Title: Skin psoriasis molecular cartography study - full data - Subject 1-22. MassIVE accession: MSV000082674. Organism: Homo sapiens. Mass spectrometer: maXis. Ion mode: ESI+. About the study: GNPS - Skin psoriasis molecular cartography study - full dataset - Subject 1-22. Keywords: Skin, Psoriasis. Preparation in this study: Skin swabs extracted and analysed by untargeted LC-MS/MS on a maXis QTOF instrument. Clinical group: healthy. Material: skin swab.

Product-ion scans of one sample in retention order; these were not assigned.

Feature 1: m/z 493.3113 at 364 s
[157.0877,6], [171.0581,5], [191.1006,7], [272.9195,7], [277.0012,11], [287.1510,7], [305.1928,6], [316.1919,6], [365.1456,8], [391.1080,6], [401.1641,12], [409.1959,7], [419.1749,11], [430.1426,7], [432.3182,14], [437.1826,5], [439.1853,9], [442.1919,7], [447.1848,9], [451.1459,7], [469.1505,10], [493.3107,100]

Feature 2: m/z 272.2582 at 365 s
[207.1667,76], [231.0797,100], [255.2277,59], [270.3096,74]

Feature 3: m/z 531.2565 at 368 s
[137.0519,9], [207.1109,9], [233.1632,3], [245.9530,10], [285.2074,6], [317.1337,9], [317.1756,12], [325.2342,3], [340.2303,4], [343.2450,3], [344.2270,5], [363.2390,3], [407.2827,11], [411.3101,7], [420.0970,4], [427.2964,10], [451.2967,6], [451.3641,20], [529.5934,6], [531.2583,100]

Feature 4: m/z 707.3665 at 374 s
[95.0488,3], [129.0908,4], [133.0828,4], [138.8210,3], [159.1406,5], [177.1075,8], [179.1052,4], [239.0847,3], [252.1765,4], [259.1808,4], [283.1238,3], [287.0388,4], [345.2943,4], [349.9100,3], [587.4247,14], [588.4176,6], [602.3314,4], [627.4870,5], [628.4594,5], [654.4576,4], [703.4541,3], [707.3602,100]

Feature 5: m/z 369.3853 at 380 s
[120.9557,7], [168.0317,7], [231.0491,15], [266.7755,4], [275.2027,12], [319.1172,10], [324.2430,7], [324.3254,100], [325.3272,35], [351.2931,4], [353.3000,8], [366.3776,7], [367.2478,13], [367.4060,9]

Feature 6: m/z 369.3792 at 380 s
[256.9898,6], [279.0912,4], [306.2801,3], [324.3304,64], [325.3314,7], [326.3407,4], [348.6616,6], [351.1573,4], [367.2725,3], [369.3840,100]

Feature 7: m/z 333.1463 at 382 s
[97.0973,20], [112.1225,14], [123.1157,11], [124.0054,12], [175.1094,11], [217.1048,13], [240.2662,22], [288.1351,19], [331.1692,21], [333.1454,100]

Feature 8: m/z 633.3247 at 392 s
[248.2066,5], [270.1448,4], [271.0878,4], [287.1422,10], [313.1586,7], [319.1362,8], [326.2383,4], [331.2214,5], [395.2030,5], [399.1900,5], [405.1564,4], [415.2487,5], [426.3412,4], [431.3176,5], [445.2095,7], [513.3785,14], [514.3755,7], [554.3677,4], [554.4342,5], [630.4387,5], [630.4761,4], [633.3238,100]

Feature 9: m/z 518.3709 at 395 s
[101.0938,76], [133.0937,100], [187.0825,69], [199.1364,36], [286.1810,73], [293.2163,47], [311.2894,48], [315.1868,44], [359.2487,49], [387.2163,75], [463.3341,65], [470.2394,67], [515.8754,28]

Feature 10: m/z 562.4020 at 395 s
[118.0766,56], [172.1211,56], [223.0857,59], [245.1400,62], [245.1703,54], [249.1874,100], [250.9045,73], [275.1950,62], [309.1667,45], [310.2990,49], [327.3347,36], [363.2566,62], [375.1993,44], [379.1529,40], [383.2337,71], [385.1647,82], [386.1685,53], [433.1784,36], [519.3286,74], [543.4307,46], [545.2422,47], [560.2496,41]

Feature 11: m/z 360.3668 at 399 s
[109.0758,44], [113.1091,50], [159.9859,36], [191.9698,45], [197.2180,29], [231.0865,31], [250.0329,26], [257.2435,36], [268.2993,100], [269.2957,26], [301.2151,35], [310.0864,13], [327.2621,31], [343.0543,32], [358.8621,11]

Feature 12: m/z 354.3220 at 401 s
[98.9837,7], [101.0426,12], [110.1001,11], [111.0829,13], [121.0717,14], [230.1350,8], [254.1485,7], [297.2514,12], [307.0951,6], [313.2944,25], [314.2966,9], [318.2752,5], [321.2780,5], [331.3038,100], [332.3057,39], [332.8985,9], [333.2979,5], [346.1931,6], [349.3211,23], [350.3205,9], [352.2155,7], [354.3198,57]

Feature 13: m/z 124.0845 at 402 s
[123.0790,6], [124.0357,21], [124.0855,100]

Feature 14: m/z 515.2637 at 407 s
[101.0757,13], [185.1361,6], [189.1565,4], [211.1100,7], [217.0456,7], [225.0793,7], [239.1504,12], [284.2743,6], [286.1700,8], [287.2319,6], [341.3033,5], [364.2264,6], [391.2118,8], [391.2823,4], [435.3041,6], [435.3514,6], [441.3123,5], [453.2135,7], [454.1920,5], [457.2613,7], [496.3438,5], [515.2610,100]

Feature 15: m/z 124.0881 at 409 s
[115.9633,7], [124.0864,100]

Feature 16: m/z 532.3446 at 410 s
[115.0722,10], [132.0967,9], [133.0788,8], [163.1138,15], [173.0801,10], [177.1133,8], [201.0925,12], [223.0846,10], [237.1514,12], [239.1468,10], [245.1573,11], [283.2644,10], [284.2664,12], [299.1608,9], [435.2812,9], [435.3639,100], [436.3683,33], [437.2393,10], [452.3928,57], [453.3890,27], [457.3468,8], [530.3622,8]

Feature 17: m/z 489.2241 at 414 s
[101.0701,6], [105.0692,100], [106.0779,7], [119.0468,5], [147.1153,6], [233.1169,4], [249.1109,17], [250.1133,5], [263.0502,4], [293.1004,8], [303.9078,5], [325.9084,6], [369.1716,13], [377.2276,5], [383.1432,5], [384.1323,7], [425.2874,4], [430.2886,5], [487.3555,14], [489.2202,14]

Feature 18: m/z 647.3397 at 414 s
[163.1094,1], [177.1097,1], [179.1216,1], [265.1028,1], [283.1236,1], [285.2837,1], [295.2385,1], [309.1446,1], [393.2979,1], [459.3828,1], [479.3344,1], [483.3657,1], [503.3090,1], [527.3901,8], [528.4045,2], [544.3748,1], [567.3877,3], [567.4394,1], [626.4453,1], [643.9987,1], [644.0250,1], [647.3409,100]

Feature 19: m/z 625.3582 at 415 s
[227.9295,3], [229.9212,7], [245.9342,9], [248.9150,4], [267.9463,4], [289.9420,4], [291.9309,6], [292.9344,4], [311.9554,4], [333.9488,4], [391.9841,4], [393.9694,8], [455.9963,5], [469.3601,4], [540.0060,11], [545.4014,100], [546.3995,15], [547.3885,3], [547.4229,9], [558.0245,4], [622.0271,54], [623.0333,25]

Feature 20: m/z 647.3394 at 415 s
[111.0475,1], [131.0891,1], [177.1080,2], [219.1091,2], [221.2255,1], [237.0719,1], [241.1084,1], [283.1124,2], [287.1467,3], [305.2389,1], [371.2338,1], [397.3013,1], [527.3967,12], [528.4087,3], [529.3936,1], [567.3860,2], [567.4504,3], [568.4601,1], [644.0182,2], [645.0847,2], [645.3822,1], [647.3402,100]

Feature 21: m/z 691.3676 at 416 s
[117.0944,1], [159.0647,1], [177.1062,1], [187.1455,1], [205.1116,1], [227.1058,1], [239.0831,1], [270.1694,1], [284.1251,1], [329.1432,1], [415.2204,1], [416.2326,1], [469.3311,1], [479.3402,1], [491.2442,1], [570.0497,1], [571.4152,14], [572.4207,5], [589.4254,1], [591.4600,2], [611.4798,3], [691.3661,100]

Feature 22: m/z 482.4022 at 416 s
[133.0835,7], [165.0895,9], [169.0346,4], [177.1063,8], [193.1210,6], [225.0381,14], [227.0417,9], [263.0801,3], [275.1666,7], [283.1681,12], [283.9686,3], [284.0578,8], [341.3157,9], [401.0577,7], [419.3005,7], [449.3226,9], [465.3818,100], [466.3730,23], [482.4030,35]

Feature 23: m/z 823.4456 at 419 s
[102.0657,5], [103.0745,13], [143.0836,8], [265.1999,6], [311.2911,9], [326.2094,6], [342.2874,6], [497.3116,6], [506.3314,5], [531.2624,7], [535.2454,8], [539.3744,5], [615.4432,10], [703.4831,16], [704.4115,6], [704.4951,8], [721.3581,8], [722.4994,13], [723.5094,15], [743.5474,14], [807.4810,5], [823.4471,100]

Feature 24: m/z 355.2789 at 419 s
[95.0129,8], [113.0778,5], [117.0746,5], [130.0753,4], [141.1070,4], [161.1297,3], [168.9805,4], [229.1015,3], [275.2356,3], [278.1875,3], [291.1972,4], [301.2134,4], [309.0581,3], [309.2299,4], [312.2765,5], [313.2880,6], [319.2624,4], [331.3017,24], [332.3010,16], [349.3052,9], [353.3186,3], [355.2812,100]

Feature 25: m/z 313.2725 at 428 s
[79.0224,8], [95.0817,9], [161.0971,5], [215.0847,5], [233.2230,4], [267.2815,6], [279.2649,3], [299.0555,11], [301.0690,6], [302.8917,6], [313.2706,100]

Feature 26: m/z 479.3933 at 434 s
[85.0995,31], [89.0574,47], [133.0885,29], [151.0763,36], [151.1056,32], [177.1120,48], [178.1140,28], [187.0415,31], [195.1168,35], [221.1317,32], [273.1770,27], [283.1726,60], [284.1829,46], [285.2800,22], [313.9294,24], [325.1500,20], [329.2971,68], [349.1027,25], [417.3510,25], [461.3637,21], [477.3637,22], [479.3881,100]

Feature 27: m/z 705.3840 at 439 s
[97.0314,2], [97.0664,1], [133.0854,2], [136.0128,1], [175.1302,2], [193.1061,1], [237.2216,2], [265.1027,2], [287.1421,2], [291.2159,2], [315.1715,2], [379.2146,2], [379.2572,1], [435.2021,1], [515.2822,2], [585.4285,7], [586.4373,5], [605.4711,2], [625.4736,2], [626.4865,2], [703.4397,1], [705.3810,100]

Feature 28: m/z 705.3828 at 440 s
[95.0429,2], [117.0925,2], [133.0820,2], [213.1108,2], [234.2110,2], [265.1706,2], [297.1684,2], [307.1482,2], [309.1219,3], [321.2759,2], [326.2025,2], [343.2980,1], [585.4344,9], [586.4427,3], [587.4372,2], [601.4379,2], [621.4213,1], [623.3047,2], [625.4913,4], [626.4918,2], [703.4357,2], [705.3766,100]

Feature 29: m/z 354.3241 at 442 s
[77.0042,6], [78.0046,10], [95.0171,16], [99.0617,5], [102.0339,5], [131.0937,7], [139.1471,7], [147.0776,8], [154.1653,5], [165.1690,5], [239.1988,5], [247.2441,6], [261.2251,6], [285.2504,7], [295.2890,8], [313.1761,6], [313.2937,33], [319.2976,10], [331.3031,100], [332.3035,36], [333.2947,11], [349.3136,7]

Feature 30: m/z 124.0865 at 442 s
[107.0612,7], [124.0871,100]

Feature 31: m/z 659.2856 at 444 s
[109.1003,8], [173.1214,10], [178.0863,10], [204.1823,9], [213.1172,8], [270.1521,8], [283.2619,8], [287.2523,11], [333.1639,11], [339.0274,8], [422.3099,8], [425.3795,8], [445.2501,8], [450.3411,10], [467.3236,7], [469.3875,8], [504.3333,8], [542.4258,10], [598.3978,8], [656.5334,11], [657.4684,11], [659.2861,100]

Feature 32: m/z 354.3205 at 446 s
[95.0152,6], [99.0649,6], [100.0629,5], [103.0617,6], [112.1139,6], [117.0715,9], [121.0679,10], [131.0937,7], [229.1890,6], [233.0876,5], [257.2307,4], [275.2410,7], [296.2917,5], [303.2786,6], [313.2889,24], [314.2923,6], [329.2744,4], [331.3012,61], [332.3048,18], [338.3007,9], [351.3092,6], [354.3182,100]

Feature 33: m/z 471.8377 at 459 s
[89.0615,40], [133.0852,100], [141.1249,12], [155.1062,15], [177.1103,64], [188.0834,19], [188.1067,13], [221.1312,21], [254.1384,21], [313.3072,15], [314.3180,18], [320.1772,13], [351.1993,38], [351.7173,14], [357.3370,21], [371.2426,15], [398.3346,15], [435.2227,16], [437.2379,38], [442.3231,13], [463.3344,54], [471.8418,22]

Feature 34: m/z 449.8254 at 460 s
[95.0826,28], [133.0871,59], [146.0935,36], [155.1799,23], [166.0903,44], [169.0659,33], [177.1113,100], [178.1188,50], [187.1505,37], [188.1073,33], [195.1168,26], [198.1306,27], [201.1604,72], [221.1447,22], [225.2644,33], [231.0952,34], [237.1449,25], [247.1723,29], [283.1757,23], [329.1800,44], [421.2428,56], [441.8154,36]

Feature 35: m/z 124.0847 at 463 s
[113.9630,6], [124.0855,100]

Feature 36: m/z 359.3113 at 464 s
[75.0443,19], [95.0829,17], [97.0957,12], [99.0642,10], [109.1010,4], [122.1055,4], [137.1307,9], [186.9688,5], [250.2692,11], [267.2642,69], [268.2773,9], [335.2967,9], [341.0085,5], [341.3104,100], [342.2917,23], [359.3108,11]

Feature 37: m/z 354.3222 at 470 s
[95.0161,8], [95.0404,5], [95.0852,5], [99.0613,4], [117.0715,12], [129.0656,3], [133.0870,5], [141.1141,3], [147.0810,6], [150.1341,3], [295.2814,5], [297.2567,3], [313.2922,16], [314.2868,6], [331.3026,100], [332.3055,26], [333.3080,5], [354.3170,83]

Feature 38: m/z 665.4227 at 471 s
[97.0642,4], [117.1006,5], [121.0064,6], [155.0216,4], [175.0940,4], [197.0747,6], [210.0831,5], [219.1350,5], [221.1121,4], [227.1229,4], [244.1959,4], [267.1174,5], [267.1355,5], [386.2484,5], [455.3148,4], [477.3054,5], [479.3266,4], [491.3872,6], [662.4035,5], [663.3851,9], [663.4485,4], [665.4168,100]

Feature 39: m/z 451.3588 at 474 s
[101.0599,21], [103.0768,21], [109.0996,33], [125.0683,23], [137.1302,90], [173.1289,24], [177.1749,33], [187.1494,84], [189.1599,35], [195.1190,22], [196.9584,29], [201.1623,96], [203.1799,100], [214.1440,29], [215.1702,22], [247.1651,35], [261.1797,35], [273.1853,47], [283.2132,25], [293.2233,31], [321.2021,22], [425.3826,25]

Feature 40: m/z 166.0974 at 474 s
[124.0856,42], [125.0883,17], [166.0988,100]

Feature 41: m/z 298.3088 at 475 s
[102.0951,18], [126.0684,17], [203.0829,9], [228.0811,9], [250.1398,5], [265.2595,12], [279.2570,7], [298.3049,100]

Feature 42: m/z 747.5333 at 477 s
[133.0845,46], [166.0900,7], [177.1098,43], [178.1110,7], [221.1421,14], [233.1729,6], [239.1452,6], [265.1655,5], [287.1452,11], [311.2982,7], [333.1858,9], [377.2143,17], [378.2179,6], [385.3684,9], [419.2254,8], [422.2544,6], [437.2355,6], [463.2504,6], [465.2662,10], [719.4946,9], [745.4379,18], [747.5293,100]

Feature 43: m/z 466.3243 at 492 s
[89.0593,19], [133.0913,32], [155.1050,27], [177.1161,28], [190.1552,17], [193.1044,31], [197.0466,18], [209.1175,16], [211.0924,16], [221.1397,45], [242.2760,20], [313.1968,15], [331.1754,23], [333.1868,23], [341.3450,43], [358.2733,25], [377.2122,18], [377.6559,15], [455.8410,36], [457.3343,16], [463.2712,14], [466.3189,100]

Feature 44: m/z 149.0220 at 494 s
[148.5711,4], [149.0214,100]

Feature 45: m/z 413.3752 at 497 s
[111.0785,22], [121.0993,21], [137.0960,17], [147.1125,27], [160.1176,21], [173.1302,36], [175.1510,18], [187.1418,24], [202.2029,27], [207.2134,17], [213.0900,16], [247.2444,26], [248.2424,44], [255.2015,17], [273.2757,15], [287.2668,19], [303.1157,25], [311.2656,20], [353.2994,16], [395.3635,75], [396.3728,27], [413.3705,100]

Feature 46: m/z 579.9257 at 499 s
[115.1125,51], [117.0911,34], [173.1514,100], [175.1340,17], [176.1367,11], [214.1501,22], [231.1917,37], [256.1563,11], [269.7218,12], [277.1841,14], [289.2369,17], [298.7426,15], [308.2635,11], [389.2489,11], [427.2990,14], [429.2905,29], [445.2825,13], [449.4889,30], [463.3641,17], [504.3089,11], [577.3940,19], [577.4250,18]

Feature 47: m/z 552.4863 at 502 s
[95.0445,16], [99.0426,15], [133.0846,71], [177.1089,31], [183.2098,22], [184.1058,12], [221.1292,13], [239.1481,19], [251.8086,12], [277.1854,13], [294.2002,13], [324.2546,22], [341.3391,12], [349.1514,12], [385.3610,25], [409.3396,12], [491.4398,12], [504.1311,12], [535.4606,100], [536.4559,45], [550.6264,52], [552.4893,89]

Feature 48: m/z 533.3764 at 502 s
[85.1019,6], [133.0819,6], [171.1152,5], [173.1359,7], [192.1022,4], [201.1104,5], [227.2025,5], [233.1116,3], [242.8464,3], [249.1093,4], [283.1686,7], [286.8134,6], [315.2911,3], [381.8142,3], [485.2982,2], [491.5990,3], [495.4015,6], [495.8614,3], [525.7727,3], [531.3583,9], [531.4200,6], [533.3817,100]

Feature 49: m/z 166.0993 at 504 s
[120.0789,15], [124.0855,100], [125.0818,28], [151.0047,17]

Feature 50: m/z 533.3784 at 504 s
[115.0771,3], [117.1005,5], [130.0943,2], [161.1096,3], [163.1113,3], [175.1294,3], [225.1279,3], [249.1203,3], [263.2543,2], [271.2586,2], [291.0959,1], [309.2528,2], [315.2943,2], [363.7911,2], [428.3049,2], [481.3599,2], [486.8186,2], [489.3893,3], [497.4719,3], [523.7258,2], [531.3642,4], [533.3778,100]

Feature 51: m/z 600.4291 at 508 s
[81.0281,18], [101.0947,14], [115.1117,82], [117.0888,27], [173.1521,100], [175.1303,33], [231.1900,27], [233.1708,20], [243.1783,15], [249.2016,16], [251.1850,8], [272.1943,9], [289.2316,10], [291.2146,10], [307.2535,11], [308.2485,8], [369.2772,9], [387.2684,12], [429.2787,16], [445.3167,14], [485.3564,11], [540.4083,10]

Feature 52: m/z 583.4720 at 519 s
[115.0714,8], [121.0979,8], [125.0935,11], [143.1026,8], [171.1077,11], [186.1366,9], [189.1107,21], [216.1252,7], [227.1385,10], [261.1495,10], [283.2731,9], [285.2601,9], [339.2886,11], [353.3145,8], [395.3667,100], [396.3649,18], [413.3745,27], [427.0897,9], [441.2917,10], [546.5161,8], [581.3018,8], [583.4653,54]

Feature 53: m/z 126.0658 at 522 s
[125.0851,74], [125.8992,2], [126.0663,100], [126.0917,11]

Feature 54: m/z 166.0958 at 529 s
[83.0598,5], [124.0446,6], [124.0866,32], [125.0677,4], [126.0807,2], [166.0956,100]

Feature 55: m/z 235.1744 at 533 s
[86.0948,18], [154.0900,9], [162.8965,6], [170.0495,10], [178.0794,9], [189.1260,13], [235.1758,100]

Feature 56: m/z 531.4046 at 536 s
[104.9991,43], [106.0062,7], [111.1147,7], [114.1377,6], [123.0101,11], [125.1309,5], [161.0217,4], [177.0226,6], [181.0811,3], [241.2094,6], [273.1883,29], [274.1895,4], [291.1940,22], [292.2006,5], [295.8981,5], [341.1732,4], [345.2131,38], [346.2115,6], [364.2187,4], [513.3512,5], [513.3915,4], [531.4020,100]

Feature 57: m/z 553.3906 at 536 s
[104.0392,8], [123.0383,8], [149.1344,8], [165.1340,13], [205.1969,6], [209.1174,6], [223.0616,6], [262.2934,5], [263.1988,14], [263.2596,6], [266.2433,8], [296.1839,5], [313.1823,43], [314.1880,14], [315.1862,8], [334.7966,7], [447.2491,6], [534.5002,5], [535.4365,7], [538.5191,6], [551.6407,7], [553.3930,100]

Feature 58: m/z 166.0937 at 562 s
[110.0600,5], [120.0818,3], [124.0852,27], [151.0114,2], [166.0967,100]

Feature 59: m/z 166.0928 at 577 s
[81.0426,12], [124.0859,100], [125.0665,38], [125.0869,23], [151.0072,34]
